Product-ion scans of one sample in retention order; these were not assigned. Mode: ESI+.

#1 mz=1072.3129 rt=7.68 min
1072.3141=1000,355.0697=117,371.1021=116,1037.2791=94,429.0905=88,445.1226=78,503.1121=39,281.0515=35,341.0172=31,519.1400=18,577.1236=11,1021.2316=10,221.0821=10,266.9964=7,297.0804=7,415.0364=7,223.0639=7

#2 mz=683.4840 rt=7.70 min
666.4654=1000,610.4026=177,683.4848=100,497.2783=63,609.4077=52,553.3436=50,553.3239=46,498.2832=40,554.3461=37,664.3697=35,554.3297=34

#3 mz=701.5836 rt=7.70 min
701.5798=1000,59.0633=113,184.0724=109,683.6066=86,524.4662=44,655.5950=30,303.2100=27,184.0909=24,337.2623=14,524.4879=13,699.1556=10

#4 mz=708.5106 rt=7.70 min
708.5116=1000,663.4567=467,607.3939=202,551.3263=129,495.2675=107,667.2440=25,439.2047=23,651.2242=20,383.1467=16

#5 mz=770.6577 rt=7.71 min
752.6443=1000,590.5862=502,184.0723=423,250.2524=119,236.2338=116,629.5399=100,572.5687=79,608.6002=57,560.5834=56,711.5495=45,572.5896=43,629.5748=41,711.5115=35

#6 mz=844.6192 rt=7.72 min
844.6269=1000,786.6025=491,785.5512=133,184.0723=52,788.6183=31,661.5511=23

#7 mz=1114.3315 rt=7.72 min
805.1223=1000,59.0637=515,59.0715=102

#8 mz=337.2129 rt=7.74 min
59.0625=1000,337.2135=435,279.0964=32

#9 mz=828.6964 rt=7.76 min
666.6434=1000,810.6747=879,821.6553=669,648.6266=538,184.0728=339,769.4860=319,768.5223=274,770.6196=160,630.6094=158,762.5751=152,770.5905=133,645.4891=126,776.5934=103,652.6010=87,632.6281=87,705.5881=66,810.6281=60,647.6285=58

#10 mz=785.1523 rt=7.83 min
184.0718=1000,782.5641=124,725.5034=102,601.5286=97,185.0726=41

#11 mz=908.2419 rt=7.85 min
908.2410=1000,371.1022=136,355.0700=119,429.0879=95,445.1258=79,341.0196=47,281.0517=33,850.6516=29,297.0800=21,445.1040=17,266.9980=14,652.5922=13,447.1246=12,835.6691=12,849.6360=12,776.5861=11,521.1145=10,850.6920=10

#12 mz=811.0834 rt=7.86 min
751.5764=1000,627.5872=641,184.0719=142,792.6675=116,626.5946=87,630.6182=50,750.5695=44,750.5895=44,264.2641=41,628.6045=41,752.5786=34

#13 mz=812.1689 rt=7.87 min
184.0729=1000,810.6513=945,809.6550=935,787.6661=755,812.1673=632,788.6718=591,752.5841=526,776.5956=236,751.5792=232,628.5899=228,652.6009=162,750.5721=160,777.5910=127,627.5855=120,793.6689=118,626.5881=102,793.6987=66,185.0747=59

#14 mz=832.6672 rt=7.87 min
832.6628=1000,774.6401=605,184.0728=92,649.5164=35,691.6099=30,773.4989=26,803.1251=20,773.5254=19

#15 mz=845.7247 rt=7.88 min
787.6714=1000,845.7183=291,184.0730=159,787.5922=30

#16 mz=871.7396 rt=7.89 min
813.6860=1000,871.7374=193,184.0727=118

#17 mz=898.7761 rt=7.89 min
898.7750=1000,840.6502=245,184.0720=73,86.0961=29,827.7040=22,839.6002=21,198.0879=16,839.5696=16,813.6965=15,838.6109=15,813.6669=15,715.5841=14,811.5983=10,813.7197=8

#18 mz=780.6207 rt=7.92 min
361.2742=1000,420.3232=793,639.5718=432,721.4824=177,597.4845=132,184.0722=103,484.2805=100,762.5809=53,322.3454=47,335.3317=40,203.1780=36,269.2283=35

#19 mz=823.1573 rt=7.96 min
809.6515=1000,810.6566=938,823.1559=572,184.0728=214,776.5977=193,751.5923=153,750.5800=137,627.5837=117,777.6014=109,652.5883=97,751.5577=90,777.5720=73,776.5724=59,811.6429=58,764.6084=55,763.5566=55,626.5943=52,639.5834=46

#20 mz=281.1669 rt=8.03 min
151.0288=1000,150.0262=877,149.0231=526,281.1650=206,207.0910=149,206.0904=96,205.0854=59,122.0316=52,121.0291=47

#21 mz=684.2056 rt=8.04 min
684.2041=1000,429.0893=259,341.0176=154,355.0696=104,221.0836=42,281.0510=29,400.9832=21,207.0313=21,266.9970=16,147.0644=11,295.1014=11,489.0606=10,475.0087=9

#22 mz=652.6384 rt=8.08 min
652.6308=1000,355.2830=363,547.4733=282,407.3136=269,379.2859=226,575.4990=110,617.5414=92,59.0625=83,381.2988=45,634.6161=44,263.2345=41,353.2629=22,576.5788=22,435.3445=21,337.2760=18,409.3240=16,635.5200=14,635.5463=14

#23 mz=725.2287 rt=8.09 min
725.2227=1000,643.5240=507,643.5477=324,59.0618=153,542.4844=85,339.2921=54,665.4377=38,707.0934=19,643.5874=19,506.3611=16

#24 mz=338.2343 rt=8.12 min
59.0620=1000,60.0832=408,321.2469=339,60.0645=248,279.1544=145,149.0212=116,321.3096=85,280.0849=53

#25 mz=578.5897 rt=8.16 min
578.5929=1000,560.5811=188,266.2839=175,312.3252=40,301.1400=29,561.5353=25,284.2981=21,576.7681=13

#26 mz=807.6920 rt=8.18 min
807.6889=1000,748.6168=139,184.0710=47,624.6225=34,748.5550=30,748.5129=28,624.5552=20,624.6580=17,749.6281=17,624.5890=16,748.4789=14,624.5227=12,623.5131=11,624.4908=9,804.9887=8,448.3465=7,747.4966=6,185.0794=6

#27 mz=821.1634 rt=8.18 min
821.1604=1000,791.6284=57,762.6403=34,512.3517=31,762.5980=28,600.6048=23,618.6412=20,601.6038=20,819.0331=20,761.6667=19,638.5689=17,817.6955=16,184.0725=15

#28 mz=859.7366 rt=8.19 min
801.6862=1000,859.7306=361,184.0734=160

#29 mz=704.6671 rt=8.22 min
704.6656=1000,184.0734=123,59.0623=57,628.6155=24,407.3201=19,687.5747=15,185.0726=14,646.6177=14,263.2396=10,702.3206=10,599.5167=9,571.4906=7,702.3523=6,669.4674=6,610.5779=5

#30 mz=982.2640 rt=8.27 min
982.2587=1000,371.1010=130,355.0700=109,445.1212=104,429.0849=59,341.0147=31,281.0529=24,519.1418=15,503.0999=12,266.9983=11,979.1194=9,297.0777=8,223.0628=6,823.6824=6,595.1298=6

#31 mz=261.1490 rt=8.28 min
160.0068=1000,98.9757=827,159.0343=748,160.0392=214,159.9938=143,141.0071=134,99.9806=113

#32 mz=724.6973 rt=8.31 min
664.4603=1000,608.4030=203,552.3139=155,608.3793=112,361.2585=94,689.5151=87,663.4806=85,165.0894=82,583.5140=80,552.3445=77,282.2820=69,707.5028=66,283.2823=55,496.2875=55,59.0648=48,361.2764=47

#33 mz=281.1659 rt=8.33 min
151.0276=1000,150.0258=856,149.0229=458,281.1650=237,207.0912=176,206.0887=96,121.0271=45,122.0315=32,205.0812=31

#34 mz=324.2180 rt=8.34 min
324.2198=1000,149.0235=671,279.1579=629,205.0836=233,205.0968=93,307.2674=36,155.0155=34,289.1685=23

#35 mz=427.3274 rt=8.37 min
427.3270=1000,418.3181=224,185.1171=130,162.9461=106,262.9812=48,184.0747=38,149.0160=28,264.2614=25,105.0293=24,222.0227=23,121.1034=22,295.2104=22,409.2130=21,118.9211=19,264.2801=18,297.2377=18,344.9799=16,315.2551=15

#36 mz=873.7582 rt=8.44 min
815.6996=1000,873.7514=224,184.0719=124

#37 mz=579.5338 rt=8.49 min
301.1410=1000,579.5350=731

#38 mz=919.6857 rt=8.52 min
919.6875=1000,837.6819=604,778.6075=108,654.6144=34

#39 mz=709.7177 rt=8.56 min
709.7142=1000,88.1129=161,604.6056=122,59.0616=36,622.5995=34,608.3856=34,664.4753=28,664.4396=21,607.3909=14,431.2440=12,236.2317=11,622.6428=9,692.5568=6,651.6136=6,552.3139=5

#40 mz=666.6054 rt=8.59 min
631.5650=1000,339.2857=223,367.3235=141,369.3397=129,649.5732=67,648.6400=67,648.6144=58,337.2744=57,311.2950=53,341.3031=39,59.0614=38,630.6249=34,365.3042=34

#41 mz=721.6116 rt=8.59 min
721.6083=1000,580.5395=279,59.0620=278,630.6190=200,451.2145=53,74.0983=28,604.5875=26,648.6618=24,262.2447=24,579.5211=23

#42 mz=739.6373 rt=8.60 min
739.6426=1000,282.2775=166,722.5273=129,556.5170=90,722.4896=69,680.4913=67,59.0633=55,691.5287=34,369.3426=31,578.5119=23,88.1131=10,103.0903=10,89.1133=6

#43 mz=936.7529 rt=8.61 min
878.7045=1000,658.6132=172,184.0723=52,851.6898=48

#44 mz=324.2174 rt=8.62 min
324.2202=1000,149.0219=609,279.1566=492,205.0847=304,289.2018=53,121.0281=43,307.2343=36,88.1155=19,86.0961=19

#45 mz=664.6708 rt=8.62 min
664.6672=1000,646.6392=283,59.0617=93,608.3891=93,496.2704=60,552.3321=60,629.5417=48,279.2893=37,278.2898=35,495.2625=31,551.3320=30,628.6314=25,647.5359=20,439.2040=18,440.1992=17,280.2954=15,647.6714=13,606.6416=9

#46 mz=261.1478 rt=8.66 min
98.9747=1000,160.0335=671,158.9996=436,99.9753=392,159.0316=233,140.0068=218,139.9962=164,201.0281=164,243.2142=144,98.9895=138,54.9851=137,201.0676=131,141.0003=82,71.9671=78,201.0526=65

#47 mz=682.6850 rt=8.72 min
682.6835=1000,665.4615=489,619.6217=365,637.6309=152,59.0626=71,609.3887=71,647.5882=52,264.2690=51,497.2792=40,658.6138=40,493.4266=36,265.2699=35,553.3279=35,618.6324=35,608.3885=32,496.2679=29,609.4165=29,553.3446=27

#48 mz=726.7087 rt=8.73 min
726.7050=1000,709.6144=244,685.4330=122,495.4434=72,165.0902=63,88.1120=56,59.0622=54,668.6511=39,667.4980=37,658.6193=33,467.4144=32,619.6175=28,557.5268=27,709.4963=27,551.5134=27,621.6271=27,369.3547=26,543.5013=26

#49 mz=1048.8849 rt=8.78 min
658.6097=1000,1048.8938=686,413.2673=92

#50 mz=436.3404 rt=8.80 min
436.3423=1000,391.2853=572,149.0226=406,167.0304=76,279.1559=58,261.1458=35,419.3235=32,377.1189=32,113.1302=28,377.1339=24,261.0443=19,279.1714=18

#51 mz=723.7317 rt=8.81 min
723.7272=1000,663.4543=674,706.5029=670,59.0621=334,607.3878=168,88.1126=107,551.3261=91,495.2641=91,618.6207=78,370.3553=74,664.4628=63,705.6689=47,369.3476=42,636.6119=29,636.6478=29,664.6525=29,524.4579=28,688.7136=28

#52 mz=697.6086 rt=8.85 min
697.6064=1000,59.0625=119,370.3556=44,369.3475=25,680.5758=21,582.5486=16,620.6382=11,311.2209=10,580.5493=7,637.3221=7,638.6537=6,648.6085=6,638.4606=6,293.2132=6,680.6353=6,652.6569=5

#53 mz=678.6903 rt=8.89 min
660.6552=1000,661.4481=188,672.6278=171,293.3018=137,294.3076=90,642.6440=79,659.6359=71,59.0635=65,580.5300=62,310.3100=55,661.6738=53,643.5588=53,292.2989=52,291.2290=47,661.7003=43,580.5574=42,265.2701=37,643.6141=35

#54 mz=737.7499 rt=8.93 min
737.7483=1000,88.1126=286,632.6289=242,650.6423=97,264.2685=30,614.6207=16

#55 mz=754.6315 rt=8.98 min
672.6264=1000,754.6275=475,713.3992=41

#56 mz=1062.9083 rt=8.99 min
672.6263=1000,1062.9038=806,413.2647=109

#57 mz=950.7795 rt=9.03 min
672.6265=1000,865.7355=38,301.1396=34,892.7289=33,892.6836=31

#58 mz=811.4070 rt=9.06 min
811.4090=1000,709.3768=282,184.0733=242,752.5270=33,185.0770=30,492.4190=21,566.4835=17,752.5788=17,538.4576=17,628.5410=15,809.0026=15

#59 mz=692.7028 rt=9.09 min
414.2679=1000,413.2658=611,692.6983=439,301.1382=270,302.1452=256,59.0617=41,404.2389=41,686.6301=39

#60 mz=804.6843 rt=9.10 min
804.6861=1000,414.2667=193,413.2625=193,184.0719=91,575.5024=65,745.4812=50,621.4897=50,573.4866=32,577.5195=27,787.6426=25,495.4380=24,549.4897=15,521.4509=12,88.1109=9,531.4055=8

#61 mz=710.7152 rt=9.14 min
521.4545=1000,493.4253=923,465.3932=578,439.3765=427,710.7217=383,411.3492=374,437.3639=194,549.4929=191,467.4120=183,59.0619=46,693.6009=41,369.3492=39,88.1136=37

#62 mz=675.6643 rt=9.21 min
640.6291=1000,360.3524=469,675.6662=208,658.6397=47

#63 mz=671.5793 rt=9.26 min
671.5756=1000,369.3513=657,636.6028=169,640.6351=72,303.2228=52,367.3311=40,342.3135=34,398.3672=29,393.3099=25,147.1185=22,341.3012=22,393.2881=21,314.2805=20

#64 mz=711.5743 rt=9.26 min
578.5231=1000,438.3650=882,412.3504=606,411.3455=461,437.3606=453,577.5171=193,606.5541=184,410.3336=116,409.3277=95,440.3798=91,550.4886=81,524.4745=77,466.3997=57,694.6069=56,439.3845=45,343.2256=37,522.4631=35,465.3936=32

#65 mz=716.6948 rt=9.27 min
716.6929=1000,59.0623=264,460.3508=8

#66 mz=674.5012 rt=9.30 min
639.6231=1000,359.3459=152

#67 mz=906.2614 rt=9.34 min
906.2620=1000,429.0899=166,355.0703=113,341.0167=41,281.0504=36,221.0833=29,503.1099=16,889.2343=15,295.1028=13,415.0375=10,207.0315=7,651.1456=7,903.3673=6,577.1277=6,369.1228=6,266.9998=5,489.0568=5,400.9880=5

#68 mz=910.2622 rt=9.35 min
910.2586=1000,431.0871=49,357.0674=32,430.0930=25,432.0855=22,429.0890=21,355.0678=21,433.0837=20,356.0715=18,358.0663=15,893.2310=12,343.0200=10,221.0827=10,283.0499=9,281.0510=9,359.0666=9,341.0190=8,282.0498=7

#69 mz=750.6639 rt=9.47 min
750.6653=1000,477.3927=179,575.5030=141,453.3925=126,549.4875=90,88.1131=58,451.3792=50,561.4933=35,479.4087=34,491.4100=31,563.5068=24,493.4238=24,577.5204=24,589.5155=21,505.4254=19,463.3784=16,465.3987=16,521.4534=11

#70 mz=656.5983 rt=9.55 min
369.3515=1000,656.6011=544,439.3761=123,639.5660=118,271.2282=77,591.3917=69,309.0460=60,281.0156=48,579.3386=44,495.4587=34,467.4048=33,621.4107=33,411.3503=33,639.6208=31

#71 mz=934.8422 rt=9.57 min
623.5024=1000,625.5153=507,917.7228=385,339.2897=97,615.4999=93,613.4875=81,88.1122=54,647.5049=51,649.5140=48,599.5010=39,621.4927=33

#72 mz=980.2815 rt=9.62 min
980.2787=1000,429.0882=118,503.1061=102,355.0695=72,281.0504=64,221.0841=32,341.0170=29,415.0359=18,963.2561=17,295.1039=14,369.1216=9,207.0314=7,147.0654=6

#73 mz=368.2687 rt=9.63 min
88.1119=1000,89.1153=481,199.9654=67,323.3199=38,90.1176=34,333.2907=32

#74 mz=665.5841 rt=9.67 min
369.3515=1000,665.5852=707,647.6968=240,647.6611=223,496.2790=203,553.3402=198,648.5700=180,630.5287=178,297.3394=157,609.3870=147,647.5999=120,297.2383=105,630.5389=102,609.4133=97,370.3597=97,296.3269=87,648.6688=86,648.6994=86

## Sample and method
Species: Homo sapiens
Time: baseline
Method: positive mode QTOF
Clinical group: fatty liver disease (NAFLD)
Material: serum
Treatment: subcutaneous leptin
Study: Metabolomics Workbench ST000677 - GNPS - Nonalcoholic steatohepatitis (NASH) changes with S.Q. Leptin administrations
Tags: Metabolomics Workbench, ST000677, MS analysis
Accession: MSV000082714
